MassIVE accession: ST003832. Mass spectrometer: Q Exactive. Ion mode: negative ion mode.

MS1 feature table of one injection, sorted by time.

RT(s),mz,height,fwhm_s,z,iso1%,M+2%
13,194.906,5.3e5,26,-,-,-
14,135.030,5.5e5,6,-,-,-
14,117.020,3.7e5,8,-,-,-
14,76.970,1.4e5,6,-,-,-
24,135.030,5.3e5,6,-,-,-
24,81.046,1.5e5,30,-,-,-
25,128.036,1.9e5,9,-,-,-
28,121.030,1.4e5,23,-,-,-
30,166.055,4.7e5,19,-,-,-
31,135.030,5.3e5,9,-,-,-
31,89.025,4.5e5,25,-,-,-
31,117.020,4.0e5,17,-,-,-
50,135.030,5.6e5,8,-,-,-
55,166.055,4.8e5,14,-,-,-
56,117.020,3.7e5,9,-,-,-
56,121.030,1.4e5,26,-,-,-
58,76.970,1.5e5,47,-,-,-
64,135.030,5.1e5,8,-,-,-
64,128.036,1.8e5,19,1,5,-
64,81.046,1.6e5,25,-,-,-
66,166.055,4.7e5,9,-,-,-
69,89.025,4.3e5,9,-,-,-
70,135.030,5.0e5,5,-,-,-
70,117.020,4.1e5,12,-,-,-
72,128.036,1.6e5,6,-,-,-
75,135.030,5.0e5,6,-,-,-
76,166.055,4.8e5,280,-,-,-
80,117.020,4.0e5,9,-,-,-
84,821.538,9.3e4,8,1,45,-
86,883.542,4.6e5,11,1,50,-
86,747.523,3.5e5,9,-,-,-
86,786.537,3.0e5,11,1,45,-
86,834.535,2.6e5,9,1,77,-
86,836.553,2.3e5,9,1,52,-
86,810.536,2.1e5,9,1,48,-
86,819.525,2.0e5,8,1,44,-
86,863.574,1.8e5,11,1,42,18
86,812.552,1.8e5,11,1,38,-
86,838.570,1.7e5,11,1,49,24
86,865.512,1.5e5,9,1,50,-
86,775.557,1.3e5,9,1,78,-
86,857.528,1.1e5,11,1,50,-
86,773.541,1.1e5,11,-,-,-
86,913.587,1.0e5,9,1,38,30
86,911.572,9.8e4,9,1,47,-
86,867.525,8.4e4,8,1,49,-
86,98.398,8.3e4,9,-,-,-
86,814.567,7.4e4,9,-,-,-
86,909.557,7.4e4,8,1,45,-
86,859.542,7.2e4,12,1,57,-
86,534.303,5.9e4,11,1,29,-
86,463.266,4.5e4,10,2,71,-
87,748.535,2.9e5,18,1,38,-
87,760.521,2.8e5,14,1,43,-
87,861.559,2.3e5,11,1,57,-
87,774.549,1.0e5,18,-,-,-
87,746.517,7.4e4,23,-,-,-
87,393.770,6.9e4,9,2,36,-
87,833.525,5.9e4,12,-,-,-
89,750.552,4.6e5,51,1,46,26
89,722.518,3.6e5,33,1,45,19
89,764.531,3.3e5,26,1,50,-
89,484.307,2.2e5,9,1,25,5
89,626.275,1.9e5,10,1,25,7
89,312.291,1.1e5,10,1,27,-
89,434.310,9.3e4,9,1,21,-
89,284.260,6.8e4,9,-,-,-
89,328.287,5.9e4,9,1,20,-
89,945.364,5.7e4,9,1,70,-
90,339.201,9.3e4,15,1,20,-
90,282.281,5.8e4,15,1,23,-
90,536.506,4.5e4,15,-,-,-
90,870.595,5.5e5,33,1,49,-
90,742.544,2.7e5,55,1,46,-
90,892.578,2.0e5,21,1,47,-
90,894.594,1.5e5,21,1,52,-
90,866.564,1.5e5,27,1,54,-
90,856.616,1.2e5,47,1,54,-
90,854.601,1.2e5,35,1,54,-
90,716.529,1.2e5,58,1,42,-
90,896.609,1.1e5,36,1,57,-
90,738.514,1.0e5,23,1,48,-
90,699.502,1.0e5,23,1,44,-
90,714.513,7.3e4,36,-,-,-
90,740.529,6.6e4,30,-,-,-
90,830.596,6.5e4,20,1,46,-
90,916.575,6.0e4,15,-,-,-
90,671.469,5.6e4,24,-,-,-
90,313.079,5.3e4,14,-,-,-
90,762.518,5.0e4,23,1,48,-
90,918.593,4.7e4,17,1,49,-
91,673.487,6.2e4,34,1,37,-
92,818.562,6.5e5,44,1,49,-
92,848.610,5.7e5,59,1,43,13
92,868.579,5.6e5,30,1,49,-
92,842.564,4.3e5,29,1,54,-
92,844.579,3.3e5,36,1,53,-
92,325.185,2.3e5,14,1,22,2
92,806.598,1.7e5,55,1,49,-
92,828.582,1.3e5,30,1,54,-
92,790.533,1.2e5,21,1,50,-
92,890.560,8.2e4,18,1,57,-
92,779.571,8.1e4,47,-,-,-
92,91.178,7.5e4,41,-,-,-
92,840.548,7.5e4,24,1,54,-
92,832.577,7.4e4,35,1,54,-
92,253.218,7.4e4,18,-,-,-
92,297.154,7.1e4,12,1,15,-
92,832.612,6.2e4,47,-,-,-
92,94.069,5.5e4,17,-,-,-
92,805.585,4.7e4,35,-,-,-
92,88.063,4.7e4,9,-,-,-
92,700.535,4.7e4,50,-,-,-
93,311.170,1.6e5,13,1,20,7
93,298.944,1.1e5,8,-,-,-
93,698.564,9.7e4,31,1,43,-
93,265.149,8.2e4,14,-,-,-
93,816.546,7.9e4,24,1,49,-
93,874.624,7.5e4,56,-,-,-
93,806.562,7.3e4,48,1,60,-
93,826.566,6.2e4,26,-,-,-
93,834.592,5.8e4,32,1,47,-
94,369.981,1.9e5,9,1,11,7
95,281.249,2.7e5,21,1,19,8
95,778.567,1.5e5,42,-,-,-
95,227.202,1.5e5,23,1,16,-
95,804.583,8.0e4,48,-,-,-
95,390.241,5.4e4,9,1,24,-
95,269.249,5.4e4,17,1,21,-
96,447.136,1.6e5,15,1,24,-
96,239.060,1.0e5,24,-,-,-
96,241.218,6.0e4,21,-,-,-
96,388.157,6.5e4,14,1,33,-
96,223.029,5.7e4,24,-,-,-
96,294.180,5.7e4,53,-,-,-
96,437.242,4.8e4,15,1,26,-
98,528.274,5.5e4,19,-,-,-
99,248.081,5.5e4,13,2,25,-
99,763.568,4.2e5,44,1,44,-
99,269.140,2.5e5,12,1,14,-
99,860.617,1.1e5,53,1,53,-
99,205.160,1.1e5,62,1,16,-
99,185.155,7.2e4,56,-,-,-
101,761.554,6.5e4,29,1,50,-
102,765.576,5.3e4,47,-,-,-
104,616.475,4.9e4,29,-,-,-
104,253.145,4.6e4,14,-,-,-
105,584.359,9.5e4,21,-,-,-
105,165.041,2.2e5,42,-,-,-
107,289.102,3.4e5,12,1,18,5
108,556.328,6.2e4,31,-,-,-
111,790.556,4.7e4,26,-,-,-
117,744.559,1.9e5,77,1,46,-
124,81.046,1.7e5,254,-,-,-
125,171.140,4.3e5,55,-,-,-
126,498.290,5.3e4,29,-,-,-
127,465.107,1.6e5,38,1,19,-
127,834.628,4.9e4,61,-,-,-
130,143.108,5.9e5,46,1,8,-
130,172.143,5.9e4,38,-,-,-
130,464.111,4.9e4,33,-,-,-
136,482.106,8.2e4,14,-,-,-
136,130.096,4.6e4,38,-,-,-
137,480.106,1.2e5,26,-,-,-
137,228.161,8.9e4,21,1,13,-
138,345.032,2.9e5,38,2,37,-
139,481.102,4.9e5,27,-,-,-
139,404.090,2.1e5,23,-,-,-
142,129.092,5.9e5,38,-,-,-
142,163.077,4.7e4,40,-,-,-
143,420.084,2.7e5,26,-,-,-
143,422.084,1.8e5,28,-,-,-
143,183.103,4.5e4,38,-,-,-
145,453.108,1.4e5,35,1,24,-
148,483.088,8.1e4,31,-,-,-
148,172.958,6.8e4,71,-,-,-
148,588.095,5.7e4,44,-,-,-
149,129.056,4.2e5,35,1,6,-
149,198.955,1.0e5,68,-,-,-
151,911.198,7.3e4,32,1,43,-
152,505.099,1.1e5,43,-,-,-
152,508.117,4.7e4,30,-,-,-
153,586.096,1.3e5,46,-,-,-
153,927.193,6.8e4,31,-,-,-
155,485.122,5.8e5,53,-,-,-
155,587.092,2.3e5,42,-,-,-
155,433.081,8.2e4,32,-,-,-
155,483.081,8.2e4,50,-,-,-
157,258.922,9.7e4,54,-,-,-
157,149.001,8.0e4,32,-,-,-
157,137.025,5.4e4,56,-,-,-
159,509.113,9.4e4,33,-,-,-
159,486.125,8.7e4,55,-,-,-
159,241.120,4.6e4,21,-,-,-
160,989.231,1.5e5,32,1,36,-
160,988.235,7.0e4,27,-,-,-
160,567.101,4.9e4,27,-,-,-
162,84.009,6.5e5,9,1,3,-
162,74.025,2.1e5,373,-,-,-
163,248.021,4.7e5,30,1,6,-
